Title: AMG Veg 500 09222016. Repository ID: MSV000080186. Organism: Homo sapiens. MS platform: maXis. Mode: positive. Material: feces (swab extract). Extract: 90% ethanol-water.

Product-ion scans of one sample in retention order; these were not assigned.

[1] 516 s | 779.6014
[81.0706]=175
[117.0911]=140
[133.0869]=154
[135.0783]=129
[171.1386]=702
[197.1187]=245
[199.1336]=583
[199.1695]=771
[227.2007]=9032
[228.2046]=1153
[229.2090]=208
[255.2323]=9999
[256.2349]=1629
[283.2647]=740
[284.2665]=255
[311.2971]=705
[312.3024]=229
[359.2844]=108

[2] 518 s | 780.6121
[117.0921]=1267
[171.1390]=1262
[175.1324]=302
[197.1160]=1243
[199.1340]=926
[199.1711]=1404
[200.1720]=322
[227.2017]=7172
[228.2029]=1495
[233.1764]=283
[255.2318]=9999
[256.2351]=2629
[283.2621]=1317
[311.2960]=1733
[483.4974]=286
[484.4968]=272
[778.5622]=286
[780.6210]=1798

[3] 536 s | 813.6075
[227.2001]=311
[228.2056]=197
[255.2319]=438
[256.2356]=211
[257.2404]=54
[283.2625]=416
[284.2651]=175
[297.2797]=65
[311.2953]=79
[809.6537]=155
[810.6645]=133
[813.6069]=9999

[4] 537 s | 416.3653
[81.0701]=283
[83.0863]=253
[95.0848]=223
[122.0698]=622
[123.0792]=528
[124.0874]=196
[149.0966]=242
[150.0667]=1174
[151.0747]=9999
[152.0794]=985
[163.1115]=230
[173.0996]=238
[177.0940]=442
[191.1055]=2324
[205.1212]=585
[219.1421]=377
[414.3834]=532
[416.3636]=6943

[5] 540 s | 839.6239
[199.1684]=114
[227.2009]=2024
[228.2055]=731
[255.2309]=947
[256.2341]=251
[283.2641]=1692
[284.2667]=334
[309.2787]=381
[310.2834]=401
[311.2932]=206
[312.2965]=108
[339.3243]=66
[557.3745]=78
[639.4490]=56
[835.6693]=251
[836.6814]=1280
[837.6888]=633
[839.6228]=9999

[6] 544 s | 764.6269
[85.1016]=117
[95.0849]=302
[117.0924]=189
[199.1707]=785
[200.1742]=182
[227.2008]=9516
[228.2044]=1313
[229.2090]=117
[255.2323]=5761
[256.2359]=704
[283.2638]=9999
[284.2653]=1562
[285.2798]=239
[311.2976]=1115
[312.3040]=162
[541.3759]=130
[569.4005]=185
[764.6273]=4565

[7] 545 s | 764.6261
[99.1211]=156
[109.1017]=220
[199.1338]=217
[199.1679]=1771
[200.1344]=196
[227.1671]=165
[227.1994]=6093
[228.2070]=495
[255.2334]=3806
[256.2371]=765
[283.2631]=9999
[284.2679]=1639
[311.2939]=1562
[313.2985]=171
[415.3445]=162
[541.3668]=251
[569.4062]=159
[764.6270]=4277

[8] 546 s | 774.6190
[81.0710]=190
[87.0455]=121
[95.0836]=135
[109.0998]=152
[227.2005]=9999
[228.2039]=1394
[255.2331]=127
[283.2604]=108
[291.2705]=106
[309.2797]=8500
[310.2834]=1499
[311.2816]=137
[770.5836]=2856
[771.5878]=2157
[772.5926]=439

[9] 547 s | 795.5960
[115.0752]=78
[117.0922]=84
[199.1674]=200
[227.2030]=1538
[228.2053]=413
[255.2293]=705
[256.2384]=179
[283.2630]=981
[284.2652]=403
[285.2635]=85
[309.2780]=232
[310.2784]=192
[311.2882]=143
[595.4291]=115
[791.6486]=85
[792.6662]=408
[793.6524]=177
[795.5949]=9999

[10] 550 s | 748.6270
[95.0866]=314
[108.0878]=323
[147.1180]=460
[175.1332]=292
[199.1651]=252
[227.1997]=9999
[228.2051]=1617
[255.2331]=5932
[256.2375]=946
[283.2631]=9413
[284.2650]=1074
[309.2778]=1432
[310.2833]=601
[311.2942]=849
[312.2949]=460
[339.3338]=301
[745.6001]=292
[748.6307]=4575

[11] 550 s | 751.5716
[117.0926]=57
[131.0944]=67
[199.1685]=60
[227.1998]=745
[228.2046]=236
[255.2324]=338
[256.2324]=126
[283.2644]=612
[284.2677]=389
[309.2786]=61
[310.2903]=70
[311.2948]=137
[312.2999]=80
[469.3127]=79
[551.3953]=52
[748.6310]=1000
[749.6301]=404
[751.5713]=9999

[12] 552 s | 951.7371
[89.0623]=195
[177.1141]=177
[227.2014]=6410
[228.2043]=1198
[229.2064]=214
[255.2324]=9047
[256.2372]=1573
[283.2633]=9999
[284.2669]=1860
[311.2949]=6557
[312.3002]=1941
[313.3041]=210
[355.3115]=220
[359.2828]=201
[387.3114]=218
[415.3539]=258
[948.8198]=173
[949.8184]=181

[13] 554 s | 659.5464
[85.1038]=240
[97.1018]=145
[227.2002]=9647
[228.2043]=1169
[229.2069]=236
[255.2317]=9999
[256.2345]=1418
[257.2390]=177
[283.2634]=9247
[284.2675]=2286
[285.2669]=183
[309.2790]=120
[337.2524]=101

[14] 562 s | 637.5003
[89.0598]=413
[141.1665]=153
[175.1009]=130
[228.2005]=272
[244.1240]=145
[255.2340]=138
[273.3181]=161
[278.2921]=149
[311.2509]=264
[311.2969]=1493
[312.2922]=245
[333.3245]=130
[381.2577]=191
[437.3307]=134
[517.5164]=168
[624.6714]=134
[635.3846]=165
[637.5031]=9999

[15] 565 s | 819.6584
[83.0852]=142
[95.0868]=126
[97.1009]=168
[227.2004]=5917
[228.1510]=115
[228.2015]=697
[255.2323]=9999
[256.2348]=1677
[257.2403]=146
[271.2202]=163
[283.2630]=9647
[284.2666]=1888
[285.2793]=133
[299.2548]=148
[311.2959]=5742
[312.2981]=1316
[313.2953]=142
[343.2823]=144

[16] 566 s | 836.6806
[81.0680]=449
[123.1149]=306
[162.1332]=241
[227.1996]=6874
[228.2051]=689
[255.2319]=6967
[256.2371]=1964
[283.2630]=9003
[284.2665]=2149
[285.2694]=377
[289.3297]=230
[311.2935]=9999
[312.2963]=2204
[613.4280]=279
[641.4615]=268
[675.4628]=279
[678.4772]=263
[836.6823]=5458

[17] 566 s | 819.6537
[95.0890]=142
[117.0912]=173
[133.0865]=371
[227.2003]=9574
[228.2036]=1611
[229.2047]=374
[240.8825]=156
[255.2319]=7114
[256.2338]=763
[257.2316]=132
[283.2620]=7021
[284.2719]=1078
[299.2601]=262
[311.2934]=9999
[312.2998]=1709
[343.2973]=125
[387.3080]=193
[415.3401]=200

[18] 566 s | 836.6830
[83.0820]=415
[91.9198]=365
[93.0420]=430
[227.2011]=8500
[229.2011]=315
[255.2328]=7240
[256.2352]=466
[283.2617]=9999
[284.2671]=2420
[309.2758]=537
[311.2949]=9433
[311.3396]=294
[312.2997]=4714
[359.2688]=279
[557.3701]=573
[799.6749]=294
[833.6674]=373
[836.6778]=6752

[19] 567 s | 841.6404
[186.1275]=52
[227.2014]=106
[228.2052]=80
[255.2313]=116
[256.2349]=88
[284.2671]=57
[309.2793]=83
[311.2952]=195
[312.2944]=100
[641.4431]=65
[728.4416]=56
[837.6724]=123
[841.6404]=9999

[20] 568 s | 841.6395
[167.1400]=138
[185.1549]=148
[227.2030]=271
[228.1850]=168
[255.2353]=212
[256.2385]=188
[309.2882]=587
[310.2823]=128
[311.2957]=143
[312.3161]=202
[387.3094]=188
[642.4688]=222
[834.3749]=153
[837.6906]=271
[838.7116]=153
[839.4592]=133
[839.5634]=123
[841.6384]=9999

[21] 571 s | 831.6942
[81.0718]=123
[96.0897]=110
[189.8991]=107
[223.2437]=104
[255.2431]=144
[283.2639]=9999
[284.0639]=161
[284.2664]=1763
[285.2743]=150
[305.0943]=123
[311.2940]=8476
[312.2971]=2364
[313.2986]=126
[356.3263]=126
[415.3336]=139

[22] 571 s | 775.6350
[109.0742]=330
[163.1382]=274
[169.9093]=354
[183.1786]=362
[227.2004]=8993
[228.2044]=1633
[255.2309]=5302
[256.2344]=1640
[257.2414]=338
[283.2623]=4697
[284.2643]=708
[311.2935]=9999
[312.2967]=1922
[369.3117]=362
[387.3161]=467
[388.3061]=298
[567.4319]=281
[773.5849]=418

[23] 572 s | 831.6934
[281.2479]=122
[283.2633]=9999
[284.2656]=1678
[285.2711]=244
[311.2950]=9579
[312.2994]=1753
[327.2962]=150

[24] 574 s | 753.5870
[177.1093]=78
[216.1974]=88
[217.1105]=106
[223.1070]=81
[228.2007]=128
[255.2338]=76
[283.2604]=118
[311.3014]=73
[487.3325]=83
[497.3481]=234
[505.3755]=86
[553.4058]=96
[709.3900]=88
[709.5575]=108
[751.3908]=179
[751.4815]=161
[751.9453]=81
[753.5860]=9999

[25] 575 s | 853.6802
[283.2319]=66
[283.2625]=419
[284.2615]=105
[285.1320]=80
[311.2984]=179
[312.3023]=85
[569.3980]=77
[597.4359]=66
[675.9833]=74
[700.0626]=61
[808.0095]=204
[840.7225]=83
[849.6442]=69
[849.7106]=66
[850.6537]=99
[851.5480]=218
[851.6476]=97
[853.6766]=9999

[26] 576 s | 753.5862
[227.2019]=63
[312.2960]=66
[751.4747]=67
[753.5861]=9999

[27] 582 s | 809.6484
[215.1210]=86
[283.2643]=63
[284.2667]=63
[287.1466]=74
[302.2108]=79
[307.2641]=86
[310.0349]=90
[311.2875]=209
[312.2913]=81
[333.2812]=74
[545.4037]=68
[718.5511]=63
[739.1733]=104
[805.6340]=68
[807.5504]=99
[809.6480]=9999

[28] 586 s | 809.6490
[157.1054]=56
[283.2674]=410
[311.2999]=168
[312.2980]=146
[614.6125]=102
[789.5557]=78
[797.5501]=62
[799.8322]=68
[803.0272]=87
[805.5297]=56
[805.7016]=62
[805.9091]=71
[806.5536]=71
[806.6992]=115
[806.7474]=78
[807.5227]=102
[808.0333]=59
[809.6480]=9999

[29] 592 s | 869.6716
[283.2645]=377
[284.2659]=233
[285.2654]=64
[349.2606]=55
[410.2228]=50
[428.3335]=61
[433.2359]=61
[519.2482]=60
[593.2974]=52
[613.4280]=126
[614.4496]=52
[865.7330]=159
[866.7274]=68
[867.7092]=148
[869.6715]=9999

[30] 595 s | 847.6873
[255.2334]=862
[256.2339]=162
[283.2637]=9999
[284.2677]=1478
[285.2708]=285
[311.2925]=1175
[312.2957]=288

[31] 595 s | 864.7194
[85.1019]=152
[146.1244]=136
[255.2323]=977
[256.2312]=200
[282.7946]=121
[283.2634]=9999
[284.2668]=2585
[285.2672]=265
[286.2794]=127
[311.2917]=907
[312.2930]=127
[313.2987]=172
[339.3187]=144
[415.3362]=167
[613.4258]=562
[614.4311]=170
[654.1373]=124
[864.7100]=3601

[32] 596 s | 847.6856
[255.2305]=1130
[256.2340]=240
[283.2631]=9999
[284.2660]=1543
[285.2696]=124
[311.2951]=1174
[312.2940]=246
[327.2865]=113
[339.3265]=213

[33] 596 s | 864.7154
[85.0992]=134
[95.0851]=134
[115.0744]=131
[123.1154]=245
[255.2324]=980
[281.2513]=200
[283.2630]=9999
[284.2675]=1708
[285.2754]=163
[311.2942]=1445
[313.2995]=171
[357.1849]=180
[415.3394]=140
[459.2215]=194
[613.4296]=305
[614.4330]=128
[847.7020]=171
[864.7151]=3205

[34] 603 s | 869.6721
[99.0849]=173
[101.0957]=144
[155.0257]=150
[167.0717]=153
[175.1329]=278
[283.2608]=1129
[284.2650]=633
[301.2689]=153
[311.2930]=537
[312.2986]=457
[350.2126]=160
[584.4316]=153
[593.2669]=294
[671.0824]=157
[866.6373]=189
[867.6036]=352
[867.6896]=5634
[869.6684]=9999

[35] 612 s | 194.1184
[111.9449]=1268
[113.9451]=2015
[131.9466]=933
[134.9705]=1008
[135.0426]=5634
[143.9750]=970
[154.9672]=1008
[169.9728]=1343
[170.9777]=485
[187.9638]=1380
[190.9883]=1306
[194.1174]=9999

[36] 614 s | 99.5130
[74.9381]=325
[87.0046]=441
[88.0057]=1764
[92.9519]=429
[96.0104]=487
[97.0105]=9999
[97.0469]=359
[97.1056]=626
[97.1333]=487
[98.0070]=615

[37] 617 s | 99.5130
[77.9997]=446
[79.0002]=494
[87.0048]=8280
[88.0057]=2517
[89.0014]=550
[90.9480]=889
[92.9485]=207
[96.0099]=8651
[97.0100]=9999
[97.1011]=195
[97.1205]=395
[98.0077]=762

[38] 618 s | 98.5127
[77.9984]=166
[85.9966]=331
[87.0045]=8105
[87.9055]=447
[88.0040]=1523
[89.0034]=215
[90.9478]=1598
[91.0736]=298
[92.9623]=248
[94.0387]=323
[95.0124]=1457
[96.0099]=9999
[96.9685]=132
[97.0107]=5737

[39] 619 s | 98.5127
[74.9385]=334
[78.0001]=453
[86.0075]=992
[86.0424]=637
[87.0046]=9999
[87.0353]=356
[87.0880]=280
[88.0023]=280
[89.9514]=345
[90.9489]=745
[95.0166]=852
[95.9045]=388
[96.0105]=5859
[97.0103]=2717

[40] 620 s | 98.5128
[74.9513]=441
[78.0007]=2593
[86.0065]=917
[87.0053]=8886
[87.1055]=370
[88.0065]=617
[88.0232]=987
[90.9468]=635
[94.9083]=247
[95.0107]=564
[96.0099]=9999
[97.0085]=1904

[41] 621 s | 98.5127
[86.0067]=1443
[87.0047]=7626
[88.0237]=344
[95.0111]=2783
[96.0102]=9999
[97.0124]=584

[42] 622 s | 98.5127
[74.9545]=975
[77.9996]=975
[86.0065]=1341
[86.0296]=767
[87.0049]=9809
[90.9488]=1028
[95.0111]=889
[95.8662]=209
[96.0095]=9999
[96.0609]=540
[96.0808]=435
[96.1343]=627
[97.0125]=540

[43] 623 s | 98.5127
[74.9539]=568
[77.9953]=256
[84.9449]=223
[86.0081]=435
[87.0049]=8573
[90.9521]=580
[95.0130]=1204
[96.0096]=9999

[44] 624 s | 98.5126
[86.0079]=2629
[86.0747]=544
[87.0051]=9091
[90.9488]=518
[95.0111]=1516
[96.0098]=9999

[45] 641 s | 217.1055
[99.1180]=674
[114.9719]=440
[120.9564]=570
[129.9735]=1269
[130.9685]=725
[132.9553]=699
[140.9852]=1269
[146.0054]=1088
[150.9993]=674
[153.9620]=829
[172.9502]=1088
[190.8778]=518
[212.9548]=1114
[214.9958]=570
[217.1053]=9999

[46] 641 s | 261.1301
[132.9689]=959
[150.9852]=1033
[178.0094]=1255
[178.9691]=406
[189.8779]=1439
[198.9022]=1033
[208.8688]=1107
[250.8988]=1291
[259.1194]=1402
[261.1309]=9999

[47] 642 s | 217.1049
[85.1016]=421
[87.0436]=662
[89.9653]=701
[114.9668]=401
[131.9730]=1222
[133.0990]=441
[146.9646]=421
[151.9388]=641
[168.9663]=521
[169.9510]=801
[175.9799]=1302
[183.0402]=681
[192.9668]=1122
[193.9860]=721
[215.0904]=801
[217.1033]=9999

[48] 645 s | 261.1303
[102.9689]=1471
[111.8679]=1261
[130.9607]=1092
[130.9765]=1177
[150.0065]=1135
[175.9658]=1177
[175.9755]=1344
[183.9076]=1891
[198.9284]=1722
[204.9143]=1681
[209.8861]=1555
[214.9022]=966
[225.8922]=1848
[237.9136]=1471
[254.8999]=2395
[255.8839]=1387
[259.1130]=1218
[261.1342]=9999

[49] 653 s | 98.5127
[87.0055]=9999
[90.9492]=2179
[95.0117]=428
[96.0092]=9320
[97.0110]=1608

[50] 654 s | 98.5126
[87.0030]=6855
[90.9481]=1805
[95.0126]=4716
[96.0111]=9999

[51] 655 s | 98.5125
[78.0405]=795
[87.0053]=9999
[90.9479]=3454
[95.0126]=1101
[96.0107]=7094

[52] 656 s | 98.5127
[80.9810]=1305
[86.8831]=1913
[87.0049]=9999
[88.9545]=1434
[96.0111]=9867
[96.9993]=522

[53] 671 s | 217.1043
[114.9700]=875
[117.9998]=812
[133.9288]=750
[135.8975]=969
[142.9568]=1094
[145.9713]=2031
[148.9687]=1250
[149.9621]=1031
[151.9362]=1813
[153.9471]=1719
[165.9509]=1094
[169.9496]=1125
[174.9580]=1312
[175.1092]=719
[175.9748]=812
[213.9260]=969
[215.0457]=719
[217.1059]=9999

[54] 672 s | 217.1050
[92.9017]=485
[109.1027]=1109
[111.0468]=381
[133.9299]=503
[146.9729]=399
[149.9569]=659
[150.9695]=485
[151.9382]=1351
[162.9655]=780
[210.0225]=503
[217.1033]=9999

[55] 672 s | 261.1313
[84.9543]=800
[109.0910]=1600
[152.9301]=1280
[199.9578]=1520
[214.1222]=1200
[216.1705]=1319
[218.8575]=1000
[219.7448]=1319
[222.0964]=1240
[234.1260]=880
[237.9412]=680
[244.0356]=920
[255.9173]=1720
[256.9729]=480
[261.1282]=9999

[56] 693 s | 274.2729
[84.0816]=401
[88.0799]=831
[129.9771]=745
[154.9575]=1003
[204.1450]=831
[220.9378]=831
[256.2656]=1376
[274.2713]=9999

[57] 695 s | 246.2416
[124.0837]=468
[246.2414]=9999

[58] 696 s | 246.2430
[98.0953]=588
[155.9603]=373
[176.0940]=529
[218.0868]=765
[221.1526]=1098
[246.2447]=9999

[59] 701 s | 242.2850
[147.1142]=821
[242.2824]=9999

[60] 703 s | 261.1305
[90.9463]=585
[102.0755]=464
[203.1024]=488
[242.1425]=975
[259.1031]=1024
[261.1298]=9999
